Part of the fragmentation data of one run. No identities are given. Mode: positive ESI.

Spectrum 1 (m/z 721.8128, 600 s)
260.0933 : 338
425.1849 : 289
461.3873 : 244
513.4041 : 413
525.2757 : 239
718.4520 : 343
718.8080 : 353
719.5024 : 801
719.5433 : 1000
719.8115 : 313

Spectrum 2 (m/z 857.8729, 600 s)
466.5326 : 560
467.5401 : 199
497.3125 : 167
533.2719 : 148
787.4949 : 146
789.5139 : 1000
790.5168 : 604
791.5290 : 151
793.4858 : 297
853.6264 : 150

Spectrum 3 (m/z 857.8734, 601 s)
466.5315 : 435
467.5377 : 333
497.3073 : 149
787.5029 : 260
788.5098 : 148
789.5091 : 1000
790.5109 : 554
791.5165 : 155
793.4908 : 211
855.6016 : 166

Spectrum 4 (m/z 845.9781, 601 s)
363.2851 : 547
452.5233 : 547
466.5338 : 537
497.3073 : 1000
539.3453 : 537
706.4911 : 537
842.5314 : 673
843.4387 : 737
843.5141 : 610
843.5627 : 663

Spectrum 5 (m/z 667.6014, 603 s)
422.2399 : 235
449.2901 : 523
465.2353 : 273
475.2945 : 200
503.2440 : 264
549.2820 : 333
566.2879 : 365
567.2927 : 210
664.4199 : 1000
665.4238 : 601

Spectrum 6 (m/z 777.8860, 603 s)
313.2742 : 454
329.2413 : 252
413.2635 : 275
497.3044 : 785
521.1191 : 257
585.4481 : 362
651.3654 : 266
652.3824 : 321
693.4121 : 330
775.5399 : 1000

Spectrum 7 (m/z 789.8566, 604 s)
313.1745 : 72
313.2715 : 51
413.2684 : 38
497.3080 : 324
498.3088 : 81
531.2568 : 38
533.2755 : 106
534.2755 : 30
786.5487 : 35
787.4987 : 1000

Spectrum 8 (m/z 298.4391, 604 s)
149.1390 : 1000
191.9330 : 672
197.0836 : 745
200.1966 : 763
236.1685 : 690
269.1303 : 727
270.1236 : 781
275.3023 : 927
281.2506 : 654

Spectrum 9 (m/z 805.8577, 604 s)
226.9493 : 100
413.2673 : 1000
414.2714 : 332
497.3068 : 217
498.3102 : 67
569.3201 : 107
639.3723 : 676
640.3755 : 421
641.3790 : 60
679.4016 : 100

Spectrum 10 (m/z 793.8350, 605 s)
243.0840 : 91
333.2407 : 107
495.2990 : 99
497.3062 : 113
517.2775 : 1000
518.2817 : 346
519.2803 : 116
789.5082 : 176
790.5165 : 396
791.5221 : 302

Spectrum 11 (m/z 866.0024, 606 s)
219.1355 : 602
259.0920 : 570
477.3073 : 699
518.2910 : 645
794.4810 : 1000
795.4991 : 623
861.5504 : 763
862.6354 : 796
863.5028 : 946
863.6502 : 806

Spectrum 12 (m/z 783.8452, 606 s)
175.1446 : 346
313.1759 : 350
313.2737 : 679
333.2400 : 593
497.3012 : 556
498.3091 : 366
651.3646 : 387
652.3751 : 395
652.4127 : 370
781.4998 : 1000

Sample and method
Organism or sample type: Cyanobacteria
Instrument: maXis
Preparation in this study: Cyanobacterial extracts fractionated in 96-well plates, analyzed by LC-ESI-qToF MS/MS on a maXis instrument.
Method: LC-ESI-qToF MS/MS, maXis
Title: Cyanobacteria
Accession: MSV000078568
